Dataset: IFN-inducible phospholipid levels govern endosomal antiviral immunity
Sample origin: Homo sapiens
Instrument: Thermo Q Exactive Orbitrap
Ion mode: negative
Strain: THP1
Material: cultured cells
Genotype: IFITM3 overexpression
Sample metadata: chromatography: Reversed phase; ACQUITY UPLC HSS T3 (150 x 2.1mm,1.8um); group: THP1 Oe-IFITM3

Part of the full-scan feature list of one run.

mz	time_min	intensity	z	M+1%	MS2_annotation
302.5347	0.90	2.0e5	-	-
667.0677	0.90	1.7e5	1	38
628.0588	0.90	1.4e5	-	-
606.0770	0.92	3.4e6	1	19
565.0500	0.92	2.2e6	1	17	Uridine diphosphate glucose, C15H24N2O17P2 [M-H]-
304.0621	0.92	6.3e5	-	-
305.0703	0.92	4.7e5	2	23
558.0667	0.92	2.9e5	1	19
275.0896	0.92	2.4e5	1	11
338.0677	0.92	1.3e5	-	-
611.1471	0.94	1.6e6	1	26
210.0288	0.94	2.0e5	-	-
482.1041	0.94	1.9e5	1	18
306.9619	0.94	1.3e5	-	-
425.0823	0.97	1.4e6	1	14
173.0089	0.97	5.5e5	1	7
445.0548	0.97	4.9e5	1	14
274.1055	0.97	2.8e5	-	-
523.0597	0.97	1.4e5	-	-
191.0197	0.99	2.5e7	1	7
346.0570	0.99	1.3e7	1	10
323.0297	0.99	7.2e6	1	10
174.0405	0.99	6.8e6	1	6
292.9246	0.99	3.6e6	-	-
444.0343	0.99	2.2e6	1	10
343.0737	0.99	1.9e6	1	24
362.0521	0.99	1.7e6	1	10
426.0238	0.99	1.5e6	1	9
259.0233	0.99	1.4e6	1	9
322.0457	0.99	1.2e6	1	12
421.0074	0.99	1.0e6	1	12
390.9018	0.99	9.3e5	-	-
404.0549	0.99	9.1e5	1	13
402.9964	0.99	9.1e5	1	9
168.9904	0.99	7.2e5	-	-
244.0234	0.99	7.0e5	1	4
347.0418	0.99	6.2e5	1	9
266.9686	0.99	5.5e5	-	-
333.0605	0.99	4.9e5	1	9
229.0123	0.99	4.2e5	-	-
338.9899	0.99	3.4e5	-	-
288.0848	0.99	3.4e5	-	-
420.0232	0.99	3.3e5	-	-
362.1040	0.99	3.1e5	1	14
184.9855	0.99	2.8e5	-	-
357.0009	0.99	2.6e5	-	-
161.0451	0.99	2.5e5	-	-
289.0340	0.99	2.3e5	-	-
188.0564	0.99	2.2e5	-	-
300.0502	0.99	1.9e5	-	-
205.0355	0.99	1.5e5	-	-
402.0122	0.99	1.5e5	-	-
505.9902	0.99	1.4e5	-	-
320.0639	0.99	1.3e5	-	-
462.0689	0.99	1.3e5	-	-
302.0535	0.99	1.2e5	-	-
319.0450	0.99	1.2e5	-	-
171.0062	0.99	1.2e5	-	-
378.0989	0.99	1.1e5	-	-
306.0776	1.01	3.6e7	1	11
194.9465	1.01	2.1e7	-	-
176.9357	1.01	1.7e7	-	-
195.0509	1.01	6.6e6	1	6
441.0509	1.01	2.3e6	1	22
245.0439	1.01	1.7e6	1	6
196.8948	1.01	1.5e6	-	-
272.0899	1.01	1.5e6	1	12
158.9249	1.01	1.4e6	-	-
178.8841	1.01	8.9e5	-	-
308.0996	1.01	4.5e5	-	-
288.0670	1.01	4.2e5	1	18
331.0730	1.01	4.2e5	-	-
267.0731	1.01	4.1e5	-	-
290.0893	1.01	3.3e5	-	-
178.9399	1.01	2.8e5	-	-
254.0792	1.01	2.6e5	-	-
193.0353	1.01	2.5e5	-	-
168.0056	1.01	2.0e5	-	-
187.0724	1.01	1.7e5	-	-
197.8950	1.01	1.7e5	-	-
313.0455	1.01	1.6e5	-	-
299.0839	1.01	1.4e5	-	-
376.1196	1.01	1.2e5	-	-
324.0945	1.01	1.2e5	-	-
216.9288	1.03	1.4e6	-	-
218.1037	1.03	1.3e6	-	-
168.0428	1.03	1.1e6	-	-
163.8399	1.03	9.1e5	-	-
165.8370	1.03	8.6e5	-	-
198.9180	1.03	5.2e5	-	-
187.0975	1.03	3.5e5	-	-
242.0804	1.03	2.6e5	-	-
215.0331	1.05	9.3e6	-	-
154.9278	1.05	4.0e6	-	-
217.0302	1.05	3.2e6	-	-
156.9249	1.05	1.3e6	-	-
338.9388	1.07	3.6e6	-	-
420.9425	1.07	2.9e6	-	-
179.0560	1.07	1.6e6	-	-
258.9145	1.07	1.6e6	-	-
340.9185	1.07	1.2e6	-	-
171.0273	1.07	1.2e6	-	-
422.9218	1.07	9.9e5	-	-
239.0781	1.07	9.0e5	-	-
362.9834	1.09	1.1e7	1	8
444.9867	1.09	9.9e6	1	11
526.9901	1.09	8.8e6	1	13
280.9799	1.09	6.6e6	-	-
512.9744	1.09	3.7e6	1	11
594.9781	1.09	3.3e6	1	14
430.9710	1.09	3.2e6	-	-
348.9676	1.09	3.1e6	-	-
282.9589	1.09	3.0e6	-	-
502.9461	1.09	2.4e6	-	-
364.9622	1.09	2.4e6	1	8
666.9531	1.09	2.1e6	-	-
282.9768	1.09	1.9e6	-	-
446.9658	1.09	1.8e6	-	-
748.9562	1.09	1.8e6	-	-
198.9757	1.09	1.7e6	-	-
266.9642	1.09	1.6e6	-	-
504.9433	1.09	1.5e6	-	-
830.9602	1.09	1.4e6	-	-
432.9681	1.09	1.1e6	-	-
350.9644	1.09	1.0e6	-	-
912.9628	1.09	1.0e6	-	-
832.9576	1.09	9.6e5	-	-
580.9624	1.09	9.0e5	-	-
760.9825	1.09	8.8e5	-	-
662.9656	1.09	8.2e5	-	-
498.9588	1.09	7.9e5	-	-
744.9695	1.09	6.8e5	-	-
898.9468	1.09	5.5e5	-	-
608.9939	1.11	7.0e6	1	17
690.9972	1.11	5.4e6	1	17
773.0007	1.11	3.6e6	1	20
209.0045	1.11	3.2e6	1	6
676.9815	1.11	2.7e6	1	18
855.0043	1.11	2.5e6	1	25
758.9849	1.11	2.2e6	-	-
937.0078	1.11	1.7e6	1	24
624.9675	1.11	1.6e6	1	13
840.9883	1.11	1.6e6	-	-
706.9712	1.11	1.5e6	1	22
542.9641	1.11	1.4e6	-	-
528.9689	1.11	1.3e6	1	13
870.9783	1.11	1.2e6	-	-
788.9745	1.11	1.2e6	1	23
1019.0111	1.11	1.2e6	-	-
952.9813	1.11	1.1e6	-	-
460.9607	1.11	1.0e6	-	-
1004.9950	1.11	1.0e6	1	36
378.9574	1.11	6.8e5	-	-
1101.0139	1.11	6.8e5	-	-
774.9588	1.11	6.8e5	-	-
692.9527	1.11	5.8e5	-	-
528.9481	1.11	5.8e5	-	-
1086.9984	1.11	5.8e5	-	-
826.9724	1.11	5.0e5	-	-
1042.9735	1.11	4.6e5	-	-
462.9582	1.11	4.4e5	-	-
872.9764	1.11	4.1e5	-	-
923.9973	1.11	4.0e5	-	-
940.9665	1.11	3.3e5	-	-
858.9602	1.11	3.1e5	-	-
446.9452	1.11	3.0e5	-	-
776.9573	1.11	3.0e5	-	-
804.9498	1.11	2.9e5	-	-
694.9555	1.11	2.5e5	-	-
888.9959	1.11	2.4e5	-	-
380.9541	1.11	2.1e5	-	-
169.3011	1.11	2.0e5	-	-
387.0277	1.13	5.6e7	1	11
469.0310	1.13	4.6e7	1	14
305.0243	1.13	3.9e7	1	9
551.0346	1.13	3.9e7	1	16
633.0381	1.13	2.8e7	1	19
715.0415	1.13	2.1e7	1	21
223.0204	1.13	1.7e7	1	7
373.0119	1.13	1.6e7	1	10
537.0188	1.13	1.6e7	1	14
455.0155	1.13	1.5e7	1	12
619.0223	1.13	1.2e7	1	17
797.0451	1.13	1.1e7	1	23
291.0087	1.13	1.1e7	1	8
701.0259	1.13	1.1e7	1	20
567.0085	1.13	9.3e6	1	17
649.0121	1.13	8.9e6	1	16
485.0051	1.13	7.4e6	1	14
731.0156	1.13	7.2e6	1	18
879.0486	1.13	6.9e6	1	24
783.0294	1.13	6.4e6	1	23
403.0015	1.13	5.9e6	1	10
865.0328	1.13	5.0e6	1	22
813.0192	1.13	4.6e6	1	24
961.0518	1.13	4.4e6	1	27
895.0227	1.13	3.5e6	1	25
523.0031	1.13	3.2e6	1	14
605.0067	1.13	3.0e6	1	17
947.0361	1.13	2.9e6	1	25
687.0102	1.13	2.8e6	1	20
440.9997	1.13	2.6e6	1	13
977.0262	1.13	2.4e6	1	21
1043.0557	1.13	2.1e6	1	25
1029.0399	1.13	1.5e6	1	32
851.0169	1.13	1.3e6	1	26
1059.0304	1.13	1.1e6	-	-
1111.0423	1.13	9.5e5	-	-
993.0024	1.13	6.5e5	-	-
1034.9855	1.13	6.0e5	-	-
1127.0165	1.13	5.8e5	-	-
1015.0246	1.13	5.6e5	-	-
1141.0330	1.13	5.5e5	-	-
978.9849	1.13	5.0e5	-	-
938.9636	1.13	3.8e5	-	-
954.9803	1.13	3.3e5	-	-
1097.0288	1.13	3.3e5	-	-
1169.0038	1.13	2.8e5	-	-
722.9459	1.13	2.4e5	-	-
364.9423	1.13	1.3e5	-	-
552.9930	1.16	4.2e6	1	13
634.9964	1.16	4.1e6	1	18
716.9999	1.16	4.1e6	1	19
799.0034	1.16	3.0e6	1	19
470.9893	1.16	2.7e6	1	11
320.9982	1.16	2.4e6	1	10
881.0071	1.16	2.3e6	1	25
358.9964	1.16	2.3e6	1	10
769.0135	1.16	1.8e6	1	22
963.0105	1.16	1.7e6	1	29
388.9859	1.16	1.5e6	-	-
746.9908	1.16	1.1e6	-	-
664.9865	1.16	1.1e6	-	-
933.0206	1.16	1.1e6	1	27
702.9842	1.16	1.1e6	1	15
620.9807	1.16	1.0e6	-	-
582.9824	1.16	9.8e5	-	-
828.9948	1.16	9.5e5	-	-
1045.0139	1.16	9.3e5	1	37
538.9772	1.16	9.2e5	-	-
784.9876	1.16	8.8e5	-	-
910.9976	1.16	8.2e5	-	-
500.9793	1.16	7.5e5	-	-
866.9911	1.16	7.1e5	1	31
732.9741	1.16	7.0e5	-	-
306.9826	1.16	7.0e5	-	-
650.9705	1.16	6.8e5	-	-
568.9670	1.16	6.2e5	-	-
896.9802	1.16	6.1e5	-	-
814.9775	1.16	5.8e5	1	30
948.9946	1.16	5.8e5	-	-
672.9952	1.16	5.3e5	-	-
456.9740	1.16	5.0e5	-	-
418.9758	1.16	4.0e5	-	-
837.0044	1.16	3.6e5	-	-
1030.9950	1.16	3.6e5	-	-
238.9945	1.16	3.4e5	-	-
1060.9869	1.16	3.0e5	-	-
486.9636	1.16	2.7e5	-	-
919.0069	1.16	2.2e5	-	-
592.0771	1.16	2.1e5	-	-
718.9586	1.16	2.1e5	-	-
970.9974	1.16	1.8e5	-	-
156.9904	1.18	6.9e5	-	-
610.9723	1.18	6.6e5	-	-
782.9496	1.18	3.5e5	-	-
755.0004	1.18	3.1e5	-	-
770.9714	1.18	2.0e5	-	-
739.0028	1.18	1.7e5	-	-
276.9928	1.20	1.3e6	1	7
432.9500	1.20	7.7e5	-	-
514.9533	1.20	6.6e5	-	-
590.9910	1.20	5.4e5	-	-
508.9873	1.20	5.3e5	-	-
380.9364	1.20	4.8e5	-	-
544.9429	1.20	4.2e5	-	-
426.9837	1.20	4.1e5	-	-
462.9399	1.20	4.1e5	-	-
596.9559	1.20	3.9e5	-	-
194.9887	1.20	3.5e5	-	-
626.9446	1.20	3.0e5	-	-
374.9702	1.20	2.7e5	-	-
716.9160	1.20	2.7e5	-	-
688.9688	1.20	2.5e5	-	-
448.9240	1.20	2.5e5	-	-
530.9273	1.20	2.4e5	-	-
510.0731	1.20	2.4e5	-	-
606.9648	1.20	2.4e5	-	-
428.0696	1.20	2.3e5	-	-
852.9744	1.20	1.9e5	-	-
612.9293	1.20	1.9e5	-	-
524.9616	1.20	1.7e5	-	-
686.9273	1.20	1.7e5	-	-
642.9832	1.20	1.6e5	-	-
509.0232	1.20	1.6e5	-	-
492.9926	1.20	1.3e5	-	-
283.9623	1.20	1.2e5	-	-
496.0577	1.20	1.2e5	-	-
414.0536	1.20	1.1e5	-	-
410.9888	1.20	1.1e5	-	-
634.9122	1.20	1.1e5	-	-
178.9725	1.22	1.4e6	-	-
268.9432	1.22	1.1e6	-	-
350.9468	1.22	9.7e5	-	-
260.9768	1.22	6.3e5	-	-
298.9328	1.22	5.1e5	-	-
200.9547	1.22	4.6e5	-	-
344.9807	1.22	3.5e5	-	-
345.0170	1.22	3.2e5	-	-
336.9310	1.22	2.7e5	-	-
418.9346	1.22	2.7e5	-	-
427.0201	1.22	2.6e5	-	-
242.0806	1.22	2.6e5	-	-
366.9205	1.22	2.6e5	-	-
500.9382	1.22	2.1e5	-	-
331.0013	1.22	2.0e5	-	-
413.0048	1.22	1.9e5	-	-
262.9770	1.22	1.8e5	-	-
342.8968	1.22	1.8e5	-	-
495.0082	1.22	1.8e5	-	-
424.9002	1.22	1.5e5	-	-
604.9232	1.22	1.4e5	-	-
560.9795	1.22	1.4e5	-	-
263.0136	1.22	1.4e5	-	-
164.9567	1.24	4.2e5	-	-
168.0428	1.24	2.4e5	-	-
254.9274	1.24	2.2e5	-	-
284.9171	1.24	2.1e5	-	-
260.8934	1.24	1.7e5	-	-
246.9609	1.24	1.7e5	-	-
186.9389	1.24	1.3e5	-	-
181.0093	1.24	1.0e5	-	-
216.9289	1.27	1.6e5	-	-
164.0715	1.34	3.1e5	1	10
203.0329	1.34	1.8e5	-	-
203.0829	1.34	1.5e5	-	-
168.9892	1.38	2.1e5	-	-
609.1854	1.38	2.1e5	-	-
243.1610	1.52	1.3e5	1	11
242.1770	1.70	7.2e5	1	15
165.0406	2.26	1.5e5	1	5
151.0396	2.28	1.4e5	1	8
201.0257	2.41	2.6e5	-	-
217.0035	2.70	4.9e5	1	7
235.9744	2.70	4.0e5	-	-
236.9721	2.72	1.1e5	-	-
234.9765	2.80	2.9e5	-	-
202.9876	3.04	1.9e5	-	-
318.9812	3.14	2.3e5	1	5
351.2040	3.44	3.2e5	1	17
337.1884	3.44	1.2e5	1	15
447.1363	3.64	3.5e5	1	22
368.9781	3.64	3.4e5	1	8
412.9682	3.64	1.5e5	1	11
248.0809	3.65	1.2e5	-	-
179.0712	3.68	4.3e5	1	10
157.1230	3.68	1.4e5	1	9
223.0289	4.26	4.2e5	1	3
239.0604	4.26	2.3e5	-	-
247.0333	4.26	1.3e5	1	13
171.1389	4.44	1.3e5	1	10
379.2354	4.69	2.3e5	1	19
401.3038	4.70	2.0e5	1	24
387.2882	4.70	1.4e5	1	21
265.1487	4.83	4.6e7	1	14
350.1268	4.83	5.6e5	1	12
553.2871	4.83	5.4e5	1	25	C24H50NaO8S2-
589.3584	4.83	4.2e5	-	-
365.0744	4.83	2.2e5	-	-
531.3050	4.83	2.2e5	-	-	C24H51O8S2-
347.1522	4.83	2.1e5	1	13
333.1366	4.83	1.7e5	1	18
241.1912	4.83	1.4e5	-	-
297.1542	4.99	1.2e6	1	16
309.1755	5.37	1.3e6	1	15
279.1647	5.42	1.4e5	1	15
311.1700	5.54	4.5e6	1	18
353.2018	5.63	8.3e5	1	18
397.2282	5.77	4.1e5	1	20
441.2547	5.84	2.1e5	1	24
421.2285	5.92	1.2e5	1	22
233.1554	5.98	1.7e5	1	16
293.1806	6.00	1.3e6	1	15
199.1705	6.03	5.2e5	1	13
407.2667	6.11	3.0e5	1	24
393.2511	6.11	1.6e5	1	22
325.1856	6.12	5.6e6	1	20
410.1635	6.13	1.1e5	-	-
408.3137	6.38	1.5e5	1	31
422.3295	6.38	1.5e5	1	28
337.2070	6.55	4.2e5	1	17
225.1865	6.59	1.5e5	1	18
249.1504	6.66	2.2e5	1	16
424.1793	6.66	1.1e5	1	26
339.2012	6.67	5.3e6	1	21
213.1864	6.71	1.2e5	-	-
585.3459	6.80	3.5e5	1	38
381.2333	6.80	2.8e5	1	20
648.3421	6.80	1.3e5	1	38
425.2598	6.94	1.7e5	1	22
